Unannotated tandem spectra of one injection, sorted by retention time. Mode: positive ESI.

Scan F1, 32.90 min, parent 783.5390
59.0489:31 81.0312:40 89.0599:36 99.0806:53 101.0598:43 103.0756:72 115.0755:55 117.0911:100 147.1016:24 161.1177:34 175.1330:31 179.1165:25 219.1599:28 233.1750:26 433.2779:26 491.3190:34 549.3609:33 593.3878:25 607.4028:37 651.4297:31 665.4446:34 709.4700:25

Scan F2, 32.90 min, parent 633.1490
59.0492:11 73.0472:6 81.0311:7 87.0448:8 99.0805:12 101.0592:7 101.0715:8 103.0757:7 117.0907:8 223.0639:8 225.0596:10 285.0110:6 287.0065:7 299.0609:6 301.0627:6 355.0708:12 356.0701:12 357.0674:21 358.0687:10 389.2513:6 549.4513:6 633.1509:100

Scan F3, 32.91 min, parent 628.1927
73.0469:11 207.0328:6 223.0641:35 224.0650:6 225.0435:6 266.9993:12 281.0513:12 285.0099:24 286.0106:7 287.0086:4 297.0832:4 299.0622:24 300.0628:6 341.0182:7 355.0705:100 356.0707:33 357.0676:22 358.0699:5 359.0286:17 360.0293:6 371.1022:8 429.0871:5

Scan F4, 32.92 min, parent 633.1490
73.0470:4 81.0312:3 89.0598:4 103.0752:3 115.0757:3 117.0912:4 223.0640:7 225.0615:6 285.0101:5 286.0100:4 287.0077:6 299.0622:5 300.0623:5 301.0604:4 355.0699:12 356.0697:14 357.0687:25 358.0694:9 359.0700:3 361.0254:7 549.4500:5 633.1500:100

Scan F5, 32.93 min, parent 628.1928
73.0470:11 207.0332:6 223.0641:36 224.0645:7 225.0428:7 266.9991:13 281.0514:12 285.0097:28 286.0102:6 297.0828:5 299.0619:26 300.0634:7 341.0184:10 355.0704:100 356.0711:36 357.0684:22 358.0700:6 359.0288:22 360.0304:6 361.0274:4 371.1017:10 429.0884:6

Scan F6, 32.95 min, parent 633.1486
73.0468:4 223.0642:7 224.0647:5 225.0618:4 266.9990:3 268.9964:3 283.0488:3 285.0109:3 287.0084:4 299.0620:4 300.0629:2 301.0602:5 355.0704:9 356.0705:10 357.0685:20 358.0686:11 359.0289:2 359.0665:4 360.0300:2 361.0278:5 362.0276:2 633.1503:100

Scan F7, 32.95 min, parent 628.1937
73.0467:11 207.0327:6 223.0640:34 224.0652:7 225.0436:7 266.9995:15 281.0514:13 285.0101:24 286.0103:6 287.0077:4 299.0622:23 300.0634:6 341.0186:10 355.0703:100 356.0710:35 357.0680:22 358.0690:5 359.0290:20 360.0296:6 361.0269:5 371.1015:8 429.0893:6

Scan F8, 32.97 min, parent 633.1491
73.0467:5 223.0637:8 224.0649:4 225.0625:4 266.9994:4 268.9959:3 283.0499:3 285.0102:5 286.0098:3 287.0076:5 299.0621:3 300.0630:4 301.0598:4 355.0704:11 356.0712:12 357.0690:21 358.0692:10 359.0673:4 360.0299:2 361.0272:5 362.0271:2 633.1508:100

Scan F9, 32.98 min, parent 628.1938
73.0468:13 207.0327:5 223.0640:38 224.0650:7 225.0431:6 266.9996:14 281.0513:13 282.0519:4 285.0099:23 286.0107:6 299.0620:22 300.0635:6 341.0182:9 355.0702:100 356.0709:36 357.0685:19 358.0683:5 359.0290:20 360.0293:6 361.0267:4 371.1019:10 429.0891:6

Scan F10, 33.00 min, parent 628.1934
73.0468:12 207.0328:5 223.0639:34 224.0644:8 225.0431:6 266.9996:14 281.0515:12 285.0103:24 286.0106:6 299.0620:23 300.0630:6 301.0607:4 341.0181:9 355.0702:100 356.0709:32 357.0683:20 358.0691:5 359.0288:20 360.0297:7 361.0265:6 371.1014:8 429.0889:6

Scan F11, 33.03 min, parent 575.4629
81.0698:8 83.0854:4 87.0821:5 97.0997:4 101.0595:5 101.0708:21 115.0861:24 133.0852:7 217.0816:5 285.2422:5 297.2801:5 299.2571:19 311.2596:12 323.2684:4 333.2411:5 351.3015:23 371.2419:4 433.2767:7 493.3482:6 494.3517:5 573.4315:12 575.4647:100

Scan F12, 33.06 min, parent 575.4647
59.0600:6 70.0638:5 81.0691:9 87.0442:7 89.0602:7 101.0712:11 115.0876:18 117.0917:5 147.1013:7 224.2102:5 247.0503:5 299.2592:16 300.2613:6 351.3026:11 352.3046:6 369.3130:9 453.3531:5 493.3518:10 494.3492:7 572.5214:5 573.4357:29 575.4656:100

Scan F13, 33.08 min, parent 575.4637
71.0856:5 81.0690:5 95.0862:4 101.0595:8 101.0705:17 103.0761:6 109.1026:4 115.0864:22 243.1348:3 244.2372:4 285.2438:11 299.2584:20 300.2605:5 311.2590:4 321.2391:6 333.2399:6 351.3008:4 357.2259:4 448.3159:5 493.3489:6 573.4359:27 575.4655:100

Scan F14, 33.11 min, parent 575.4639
81.0307:5 83.0873:3 85.0640:4 87.0439:3 97.1014:3 101.0580:4 101.0721:15 115.0867:12 121.1002:4 285.2419:7 299.2577:12 300.2617:5 311.2591:9 321.2401:3 351.3037:8 429.2531:4 493.3465:8 494.3573:6 572.5187:3 573.4358:53 573.5199:4 575.4648:100

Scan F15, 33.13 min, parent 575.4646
70.0644:4 71.0866:2 83.0846:2 101.0713:7 115.0874:6 123.1168:3 129.0892:3 195.0997:2 199.1703:3 201.1297:3 285.2457:3 299.2588:18 300.2607:3 311.2586:12 321.2421:4 323.2696:5 355.2857:3 405.2964:2 493.3510:9 573.3364:4 573.4341:35 575.4650:100

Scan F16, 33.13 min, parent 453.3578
67.0543:29 69.0706:15 71.0482:8 71.0859:22 81.0699:32 83.0855:22 85.1016:16 95.0859:38 97.1007:11 101.0708:8 109.1013:100 110.1049:13 111.1176:9 123.1172:8 137.0959:6 137.1313:11 155.1082:19 173.1175:8 229.1426:10 285.2436:12 410.4357:6 453.3571:8

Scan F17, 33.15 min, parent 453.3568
67.0542:29 69.0699:17 71.0854:20 81.0700:8 83.0852:9 85.0656:8 85.1022:7 89.0597:15 95.0866:53 97.1004:24 109.1013:100 110.1060:7 120.0878:15 123.1182:12 137.1314:7 155.1061:14 173.1189:5 261.9452:13 395.2173:6 413.2672:5 451.2461:6 453.3574:10

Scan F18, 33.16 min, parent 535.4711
67.0540:10 69.0700:27 71.0857:26 81.0698:19 83.0854:29 93.0699:11 95.0856:41 97.1015:13 107.0859:9 109.1015:15 111.1173:16 121.1006:7 123.1170:10 135.1161:11 137.1324:16 207.2125:13 214.8903:100 216.8849:22 225.2228:7 237.2223:7 439.3453:10 535.4727:30

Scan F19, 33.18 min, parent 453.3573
67.0542:36 68.0612:5 69.0703:10 71.0858:18 81.0686:20 83.0851:7 84.0885:5 85.0640:4 85.0999:9 91.0556:7 95.0855:21 96.0890:8 97.1012:6 109.1013:100 110.1041:6 123.1160:7 128.0718:5 137.1327:14 336.2261:4 387.1077:5 398.2684:5 453.3614:8

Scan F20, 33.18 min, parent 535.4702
69.0702:44 71.0849:21 81.0701:50 83.0853:53 85.1014:33 93.0697:15 95.0856:58 97.1013:32 109.1014:23 111.1168:38 121.1015:22 123.1173:15 125.1335:9 135.1178:11 137.1341:17 149.1326:12 214.8892:100 216.8864:37 237.2225:17 299.2611:14 439.3412:11 535.4727:32

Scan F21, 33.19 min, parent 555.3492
69.0699:7 81.0702:10 88.0760:11 101.0709:14 138.0307:7 193.0836:13 211.0574:7 211.0948:55 223.1320:10 243.2320:14 267.1211:12 285.2440:10 299.2586:100 300.2643:21 311.2598:25 312.2622:10 321.2402:9 393.2628:33 435.3101:9 449.3233:8 491.3350:8 509.3501:8

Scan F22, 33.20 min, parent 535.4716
57.0696:10 67.0539:19 69.0694:26 81.0702:50 83.0852:25 85.1016:20 95.0858:91 97.1011:23 98.1045:10 99.1164:11 109.1017:46 111.1175:27 123.1159:22 151.1470:13 214.8895:100 216.8852:24 237.2209:16 285.2465:11 299.2565:11 439.3416:24 440.3434:9 535.4736:39

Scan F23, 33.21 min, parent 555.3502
69.0699:9 85.1017:11 89.0598:9 95.0860:7 101.0709:9 109.1014:10 138.0294:7 139.0362:7 193.0855:17 211.0949:47 214.8894:9 243.2314:9 285.2434:7 299.2592:100 300.2616:13 311.2580:28 321.2391:18 393.2630:25 407.2769:7 435.3098:12 449.3236:12 491.3325:10

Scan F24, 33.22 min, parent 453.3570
67.0545:16 69.0697:29 70.0734:7 71.0857:23 81.0694:21 82.0726:8 83.0851:8 85.1017:15 87.0450:7 89.0593:11 93.0689:7 95.0858:48 97.1026:11 109.1010:100 110.1043:8 119.0866:13 123.1154:7 137.1335:7 151.1518:7 155.1040:7 397.3259:8 453.3582:32

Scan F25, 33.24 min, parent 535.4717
67.0543:27 69.0696:50 71.0850:15 81.0698:30 83.0853:34 84.0881:8 86.1042:10 95.0861:63 97.1011:32 107.0847:10 109.1005:26 111.1173:31 123.1161:10 149.1315:12 207.2099:9 214.8899:100 215.8912:10 216.8870:21 237.2206:21 299.2566:10 439.3426:22 535.4706:41

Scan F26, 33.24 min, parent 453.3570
67.0540:65 69.0700:15 71.0854:31 81.0699:28 83.0865:21 85.0646:9 85.1010:6 89.0587:6 95.0863:27 101.0703:10 109.1014:100 110.1049:10 111.0805:6 116.0530:9 125.1370:5 137.0962:9 155.1075:13 173.1124:7 285.2458:6 397.3208:7 410.4352:6 453.3595:26

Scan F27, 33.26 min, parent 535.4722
67.0541:15 69.0698:61 71.0853:35 81.0700:37 83.0861:50 85.1010:41 95.0865:43 97.1013:36 107.0863:15 109.1011:40 111.1164:37 123.1170:27 124.1206:11 135.1168:24 137.1326:15 214.8897:100 216.8826:12 237.2201:15 439.3407:25 440.3445:14 532.3950:17 535.4698:48

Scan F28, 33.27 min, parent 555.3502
81.0697:10 83.0853:13 88.0762:14 95.0862:19 97.1022:12 193.0826:17 211.0584:12 211.0949:81 212.0966:10 223.1310:14 267.1200:23 299.2585:100 300.2624:25 311.2585:55 312.2621:16 321.2385:15 393.2598:36 394.2677:11 435.3099:19 449.3221:9 491.3355:11 493.3523:22

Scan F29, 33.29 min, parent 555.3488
69.0691:6 79.0155:9 97.1007:11 101.0712:9 123.1147:7 193.0841:10 195.1006:7 211.0582:13 211.0943:61 223.1286:7 243.2320:15 267.1208:11 285.2412:11 299.2582:100 300.2647:15 311.2578:24 312.2630:9 321.2404:13 393.2610:15 394.2643:9 449.3251:14 493.3524:11

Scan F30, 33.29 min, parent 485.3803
67.0540:3 71.0864:4 83.0856:4 95.0863:9 109.1011:12 111.0804:2 151.1495:3 155.1077:9 156.1092:2 173.1145:2 207.2125:4 225.2224:2 229.1441:52 230.1479:4 243.2323:7 265.0809:2 299.2589:81 300.2627:11 447.2867:4 453.3571:12 454.3590:3 485.3816:100

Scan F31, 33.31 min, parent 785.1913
59.0491:32 81.0312:50 89.0599:41 99.0808:56 101.0596:57 103.0756:72 115.0756:60 117.0912:100 161.1173:37 175.1328:40 433.2777:38 447.2931:35 491.3187:35 505.3347:28 535.3447:29 549.3611:37 593.3869:32 607.4037:47 651.4291:34 665.4451:37 709.4706:39 785.1914:35

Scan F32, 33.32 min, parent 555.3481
85.1018:13 88.0751:14 101.0701:18 109.1016:15 139.0377:11 193.0845:26 211.0587:16 211.0942:100 243.2326:18 299.2592:80 300.2610:26 311.2576:34 321.2408:28 325.2728:13 393.2609:37 394.2659:16 435.3094:19 449.2888:12 491.3341:17 493.3492:15 509.3440:12 535.4716:20

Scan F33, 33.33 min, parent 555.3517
81.0700:12 85.1012:11 88.0755:17 101.0707:8 109.1006:8 193.0827:10 195.0985:10 211.0946:70 223.1318:11 243.2325:11 267.1202:11 285.2432:13 299.2588:100 300.2642:17 311.2581:27 321.2393:16 393.2605:36 435.3083:17 449.3254:11 491.3358:10 493.3517:17 509.3442:16

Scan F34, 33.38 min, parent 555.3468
81.0693:12 83.0857:19 89.0610:10 95.0862:11 97.1013:11 193.0833:11 195.0997:10 211.0584:14 211.0947:57 223.1326:9 243.2363:14 285.2431:11 299.2579:100 300.2617:26 311.2592:21 312.2612:10 321.2416:24 393.2622:44 435.3079:18 449.3253:15 491.3371:10 493.3509:13

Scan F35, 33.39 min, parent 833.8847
59.0492:49 73.0282:38 81.0312:46 87.0443:42 89.0597:48 99.0805:78 101.0598:62 103.0754:100 115.0755:93 117.0911:87 147.1016:37 161.1172:52 219.1585:43 433.2771:38 491.3188:40 549.3615:49 593.3857:45 607.4024:47 637.4134:38 651.4299:54 665.4434:45 709.4707:45

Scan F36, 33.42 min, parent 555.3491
71.0853:9 79.0152:9 81.0699:18 88.0760:7 101.0707:12 109.1023:8 138.0298:8 193.0836:16 211.0569:13 211.0948:68 214.8873:11 299.2586:100 300.2627:21 312.2610:15 321.2419:26 393.2632:32 435.3103:15 449.2875:9 449.3228:8 493.3524:9 509.3430:15 510.3482:10

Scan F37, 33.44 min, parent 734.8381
59.0489:50 81.0311:82 87.0443:50 89.0599:63 99.0805:53 101.0597:40 103.0751:85 115.0757:57 117.0911:100 129.0912:40 175.1331:42 389.2509:49 433.2771:47 447.2934:66 491.3187:59 505.3343:56 549.3615:55 563.3759:53 607.4022:47 621.4189:40 665.4444:49 723.4855:37

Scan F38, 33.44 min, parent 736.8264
59.0494:41 73.0282:40 81.0313:73 87.0438:47 89.0596:43 99.0804:59 101.0598:50 103.0754:79 117.0909:100 161.1175:44 175.1325:37 186.1245:46 389.2512:45 433.2793:36 447.2923:62 491.3191:59 505.3338:48 549.3608:44 563.3760:50 607.4036:49 651.4283:41 665.4449:43

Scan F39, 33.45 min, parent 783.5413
59.0490:44 81.0310:39 89.0597:47 99.0803:49 101.0599:59 103.0756:78 115.0755:69 117.0913:100 161.1172:42 175.1332:37 186.1242:34 233.1745:34 389.2513:32 433.2777:38 447.2922:36 491.3186:50 549.3611:48 607.4026:50 651.4308:39 665.4445:37 709.4705:40 723.4881:39

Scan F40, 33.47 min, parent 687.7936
59.0494:39 73.0278:27 81.0311:63 89.0598:44 99.0801:36 101.0593:39 103.0762:49 115.0757:37 117.0910:100 186.1243:40 233.1745:57 313.2003:26 375.2342:30 389.2516:40 433.2782:39 447.2928:55 505.3363:50 549.3619:36 563.3779:37 607.4014:32 621.4194:30 679.4622:33

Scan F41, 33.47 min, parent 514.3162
89.0595:8 99.1166:4 138.0286:4 195.0997:10 207.1615:12 208.1705:18 209.1781:5 229.1445:11 230.1465:4 233.1521:8 251.1227:4 277.1425:4 285.2417:5 289.1444:5 307.1560:4 315.2340:4 325.2762:17 343.2280:4 344.2325:6 511.3947:8 512.4003:7 514.3174:100

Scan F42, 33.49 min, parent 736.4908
59.0489:44 81.0312:68 87.0442:44 87.0805:42 89.0598:50 99.0805:65 103.0757:62 115.0752:53 117.0913:100 161.1177:45 175.1330:52 233.1749:40 389.2521:43 433.2776:47 447.2935:54 491.3183:44 505.3346:54 549.3610:43 607.4017:47 709.4722:44 723.4850:42 736.4938:86

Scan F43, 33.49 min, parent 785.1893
81.0311:43 87.0441:30 89.0598:37 99.0807:49 101.0596:47 103.0754:69 115.0753:50 117.0911:100 175.1332:32 389.2502:29 433.2780:36 447.2931:34 491.3185:40 505.3354:30 549.3621:44 593.3870:37 607.4036:46 651.4298:32 665.4454:37 709.4697:33 723.4877:29 785.1926:70

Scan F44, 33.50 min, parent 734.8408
59.0490:46 73.0283:41 81.0311:60 87.0441:43 89.0596:45 99.0807:55 101.0599:55 101.0964:32 103.0757:62 115.0756:57 117.0915:100 175.1336:36 389.2511:41 447.2932:46 491.3200:53 505.3349:55 549.3609:45 607.4034:57 621.4183:36 665.4473:51 679.4584:37 723.4883:36

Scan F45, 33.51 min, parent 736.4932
59.0490:50 81.0311:73 89.0598:43 99.0808:47 101.0597:42 103.0752:75 115.0756:46 117.0912:100 175.1327:35 186.1241:36 375.2354:34 433.2760:40 447.2930:39 491.3186:42 505.3360:47 549.3604:44 563.3776:36 601.4809:34 607.4052:37 665.4449:44 723.4864:33 736.4951:84

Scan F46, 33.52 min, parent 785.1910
59.0490:52 81.0311:64 87.0440:40 99.0804:62 101.0596:47 103.0752:62 115.0756:62 117.0911:95 161.1170:33 233.1748:37 389.2508:45 447.2932:42 491.3199:50 549.3597:48 563.3754:34 593.3876:41 607.4034:54 651.4296:44 665.4449:47 709.4694:39 723.4861:34 785.1924:100

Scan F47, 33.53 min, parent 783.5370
59.0491:36 81.0312:45 87.0444:33 89.0602:32 99.0804:40 101.0599:44 103.0755:59 115.0755:57 117.0913:100 161.1174:39 175.1330:37 186.1244:28 491.3179:42 549.3612:44 563.3768:29 593.3865:35 607.4026:43 651.4286:33 665.4438:33 709.4708:30 723.4866:30 767.5127:30

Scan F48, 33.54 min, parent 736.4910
59.0492:34 81.0314:42 89.0598:37 99.0805:41 103.0755:50 115.0756:37 117.0914:80 175.1331:29 186.1247:36 389.2503:26 433.2774:30 447.2927:36 491.3177:28 505.3327:32 549.3603:31 563.3751:34 601.4813:42 607.4036:28 621.4190:26 665.4436:29 723.4854:27 736.4953:100

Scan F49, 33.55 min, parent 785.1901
59.0489:34 81.0310:35 87.0441:28 89.0593:29 99.0804:46 101.0596:46 103.0755:52 115.0754:45 117.0912:69 179.1160:32 375.2364:26 433.2779:29 447.2922:32 491.3198:34 505.3354:27 549.3607:38 593.3875:26 607.4031:34 651.4297:33 665.4453:45 709.4711:28 785.1924:100

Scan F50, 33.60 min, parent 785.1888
59.0492:33 81.0312:51 87.0442:32 89.0600:37 99.0804:43 101.0597:50 103.0755:61 115.0755:62 117.0912:84 393.2976:32 433.2777:39 447.2923:38 491.3177:37 535.3464:31 549.3611:44 563.3757:35 593.3856:32 607.4013:50 651.4283:35 665.4460:44 723.4857:37 785.1925:100

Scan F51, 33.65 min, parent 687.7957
59.0489:50 81.0312:85 89.0601:57 99.0804:55 103.0755:39 115.0758:49 117.0909:100 186.1235:73 233.1754:46 237.1590:46 266.1785:45 375.2361:46 389.2517:83 433.2774:41 447.2923:77 505.3355:54 549.3616:51 549.4488:45 563.3790:46 607.4034:61 621.4169:68 679.4584:53

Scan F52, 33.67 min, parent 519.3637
71.0842:3 83.0883:3 87.0538:3 93.0692:3 95.0856:5 101.0693:4 155.1051:3 195.0993:57 196.1031:7 251.1259:31 252.1290:6 286.1838:3 325.2743:25 326.2766:9 327.2789:3 347.2571:6 413.2720:4 441.3538:3 489.3815:4 516.4653:3 517.3725:28 519.3660:100

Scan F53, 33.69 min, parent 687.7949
59.0491:47 81.0311:77 87.0439:43 89.0598:48 99.0805:54 101.0596:34 103.0755:49 117.0911:100 175.1320:43 186.1243:65 233.1747:39 244.1665:39 273.1862:36 375.2350:36 389.2521:65 433.2783:38 447.2933:64 491.3203:34 505.3357:54 549.4506:49 563.3737:36 621.4182:48

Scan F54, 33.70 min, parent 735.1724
59.0490:38 81.0309:52 89.0596:39 99.0803:48 101.0596:35 103.0756:68 115.0753:45 117.0913:94 129.0908:35 175.1333:36 186.1244:42 389.2504:38 447.2932:50 491.3192:42 505.3348:44 549.3613:55 563.3776:36 601.4814:100 602.4841:39 607.4041:49 665.4439:38 723.4858:37

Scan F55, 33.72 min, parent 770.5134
59.0489:59 73.0284:35 81.0311:52 87.0804:38 89.0597:37 99.0804:79 103.0752:54 115.0753:79 117.0910:100 161.1172:42 233.1751:54 389.2519:50 433.2777:44 447.2932:43 491.3204:67 505.3350:64 549.3619:67 563.3781:39 601.4801:57 607.4026:64 621.4169:40 665.4458:60

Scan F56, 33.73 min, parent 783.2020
59.0490:33 73.0284:27 81.0312:52 87.0445:28 89.0596:49 99.0804:58 101.0599:46 103.0756:62 115.0754:59 117.0913:100 161.1179:35 175.1333:34 433.2777:35 491.3191:32 505.3349:31 549.3607:44 607.4022:46 651.4295:32 665.4446:43 709.4713:35 723.4849:32 767.5127:30

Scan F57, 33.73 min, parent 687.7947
59.0494:61 81.0313:80 89.0595:63 99.0802:52 103.0758:50 115.0757:57 117.0910:100 186.1243:74 233.1759:39 237.1586:39 389.2525:61 433.2768:41 447.2931:88 505.3361:70 549.4500:52 550.4533:39 607.4027:50 621.4169:49 621.5084:40 665.4437:46 679.4636:40 687.7965:40

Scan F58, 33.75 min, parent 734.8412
59.0491:48 73.0286:31 81.0311:63 87.0440:32 89.0600:42 99.0807:49 101.0595:38 103.0755:66 115.0754:49 117.0911:100 175.1334:34 208.1371:33 433.2780:38 447.2935:48 491.3195:33 505.3342:39 549.3606:35 563.3759:36 601.4810:84 607.4026:41 665.4452:42 723.4876:44

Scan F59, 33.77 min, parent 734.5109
59.0490:52 81.0312:72 89.0599:52 99.0809:46 101.0595:39 103.0754:57 115.0755:42 117.0912:100 129.0910:34 175.1330:41 186.1242:39 389.2507:42 433.2768:39 447.2928:49 505.3350:43 549.3605:44 563.3752:39 601.4802:79 607.4038:43 621.4188:39 665.4452:54 723.4871:37

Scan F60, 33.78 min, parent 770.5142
81.0311:63 87.0446:43 99.0805:70 103.0754:57 115.0754:85 117.0911:100 233.1759:46 389.2504:40 433.2777:53 447.2933:54 491.3197:49 505.3341:50 549.3625:49 563.3771:40 593.3884:39 601.4810:48 607.4016:56 621.4188:44 651.4307:44 665.4450:47 709.4709:40 723.4860:44

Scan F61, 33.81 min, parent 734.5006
73.0283:41 81.0313:63 87.0442:53 89.0600:39 99.0806:44 103.0755:64 115.0752:46 117.0911:100 175.1335:43 186.1242:39 389.2499:43 433.2770:51 447.2931:52 491.3204:56 505.3339:55 549.3617:49 563.3784:42 601.4811:71 607.4034:52 621.4185:40 665.4442:50 723.4877:42

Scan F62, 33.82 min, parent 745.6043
59.0489:16 73.0284:16 81.0311:22 87.0440:21 89.0597:17 99.0806:15 101.0596:15 103.0753:23 115.0752:14 117.0913:24 129.0910:11 161.1172:12 389.2513:11 433.2771:12 447.2932:14 491.3181:13 505.3350:9 549.3613:11 563.3766:11 607.4022:11 665.4440:12 745.6067:100

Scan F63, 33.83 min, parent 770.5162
59.0490:35 81.0311:70 87.0440:48 99.0804:63 101.0595:62 103.0754:63 115.0752:75 117.0911:100 175.1331:47 186.1240:37 233.1749:39 389.2516:48 433.2762:48 447.2939:45 491.3204:47 505.3366:53 549.3625:54 563.3765:43 607.4030:68 665.4467:44 709.4719:42 723.4853:35

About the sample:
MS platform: maXis
Run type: blank
Dataset: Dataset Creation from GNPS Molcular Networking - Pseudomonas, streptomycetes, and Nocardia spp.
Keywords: paired omics, Pseudomonas, Nocardia, Streptomycetes
MassIVE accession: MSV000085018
